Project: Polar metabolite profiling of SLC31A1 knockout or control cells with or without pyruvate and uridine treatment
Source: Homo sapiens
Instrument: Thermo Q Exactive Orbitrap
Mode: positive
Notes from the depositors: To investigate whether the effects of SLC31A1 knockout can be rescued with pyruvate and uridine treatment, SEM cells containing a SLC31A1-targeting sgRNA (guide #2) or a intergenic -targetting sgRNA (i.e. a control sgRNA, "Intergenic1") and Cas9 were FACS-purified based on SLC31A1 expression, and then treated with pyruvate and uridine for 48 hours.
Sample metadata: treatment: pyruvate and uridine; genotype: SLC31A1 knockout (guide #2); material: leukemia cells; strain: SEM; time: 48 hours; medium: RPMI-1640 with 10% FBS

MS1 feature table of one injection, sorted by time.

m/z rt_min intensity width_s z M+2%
222.917 18.44 6.5e4 29 - -
160.847 18.44 6.3e4 18 - -
566.706 18.44 6.1e4 20 - -
628.729 18.44 5.8e4 17 - -
354.779 18.44 5.8e4 14 - -
246.882 18.44 5.7e4 15 - -
420.750 18.44 5.4e4 18 - -
314.787 18.44 4.8e4 14 - -
474.783 18.44 4.8e4 15 - -
160.890 18.44 4.6e4 17 - -
528.714 18.44 4.5e4 11 - -
566.731 18.44 4.3e4 14 - -
986.636 18.44 4.0e4 8 - -
212.912 18.44 3.8e4 18 - -
868.645 18.44 3.7e4 18 - -
490.821 18.44 3.6e4 18 - -
238.891 18.44 3.5e4 21 - -
144.946 18.44 3.4e4 15 - -
446.793 18.44 3.2e4 14 - -
482.751 18.44 3.0e4 9 - -
96.928 18.47 3.4e5 21 - -
218.866 18.47 1.5e5 18 - -
444.794 18.47 9.7e4 15 - -
526.715 18.47 9.0e4 17 - -
696.736 18.47 8.8e4 21 - -
610.693 18.47 4.8e4 17 - -
552.734 18.47 4.4e4 14 - -
544.752 18.47 4.2e4 12 - -
778.655 18.47 3.4e4 14 - -
164.898 18.49 1.2e5 18 - -
177.879 18.49 6.2e4 12 - -
122.945 18.49 5.8e4 30 - -
315.174 18.49 5.4e4 105 - -
346.837 18.49 5.0e4 17 - -
286.835 18.49 4.8e4 14 - -
422.749 18.49 3.9e4 11 - -
576.801 18.49 3.9e4 20 - -
720.718 18.49 3.8e4 14 - -
530.777 18.49 3.7e4 11 - -
618.699 18.49 3.4e4 23 - -
799.696 18.49 3.3e4 15 - -
260.857 18.52 2.1e5 18 - -
340.803 18.52 1.1e5 17 - -
212.212 18.52 6.0e4 113 - -
902.657 18.52 5.3e4 15 - -
384.792 18.52 4.8e4 15 - -
694.674 18.52 4.3e4 21 - -
504.734 18.52 3.7e4 14 - -
195.123 18.54 9.4e4 116 - -
650.713 18.54 4.2e4 17 - -
606.750 18.54 4.2e4 20 - -
852.672 18.54 4.0e4 35 - -
276.831 18.54 3.7e4 14 - -
750.662 18.54 3.6e4 18 - -
163.075 18.54 3.0e4 61 - -
185.165 18.54 3.0e4 95 - -
210.196 18.57 4.7e4 101 - -
322.857 18.57 3.7e4 18 - -
114.066 18.57 3.2e4 45 - -
141.066 18.60 4.3e4 99 - -
818.675 18.60 4.2e4 20 - -
116.071 18.60 4.1e4 98 - -
247.166 18.60 3.1e4 37 - -
113.071 18.62 4.2e4 96 - -
170.118 18.65 3.6e4 89 - -
830.693 18.65 3.5e4 17 - -
98.096 18.65 3.2e4 68 - -
151.096 18.67 5.2e4 107 - -
399.249 18.70 5.1e4 107 - -
690.716 18.72 6.5e4 37 - -
139.050 18.72 4.2e4 102 - -
90.055 18.72 4.2e4 98 - -
820.730 18.72 4.0e4 37 - -
158.081 18.72 3.4e4 95 - -
128.949 18.75 9.7e4 23 - -
128.949 18.75 8.2e4 23 - -
436.840 18.75 4.1e4 31 - -
115.050 18.75 3.3e4 95 - -
398.844 18.75 3.1e4 37 - -
836.696 18.75 3.0e4 37 - -
153.066 18.77 4.3e4 98 - -
932.711 18.77 2.9e4 31 - -
159.149 18.80 4.7e4 110 - -
208.060 18.80 3.1e4 84 - -
922.747 18.83 4.0e4 31 - -
938.722 18.83 4.0e4 33 - -
832.756 18.83 3.5e4 40 - -
135.102 18.83 3.4e4 96 - -
147.055 18.83 3.3e4 87 - -
816.781 18.83 3.2e4 28 - -
984.745 18.83 3.0e4 30 - -
228.196 18.85 1.2e5 120 - -
714.762 18.85 5.0e4 36 - -
548.866 18.85 4.3e4 34 - -
632.843 18.85 4.2e4 28 - -
122.006 18.85 3.1e4 31 - -
608.802 18.88 7.7e4 34 - -
279.158 18.88 7.4e4 116 - -
327.007 18.88 7.4e4 116 - -
570.845 18.88 5.9e4 31 - -
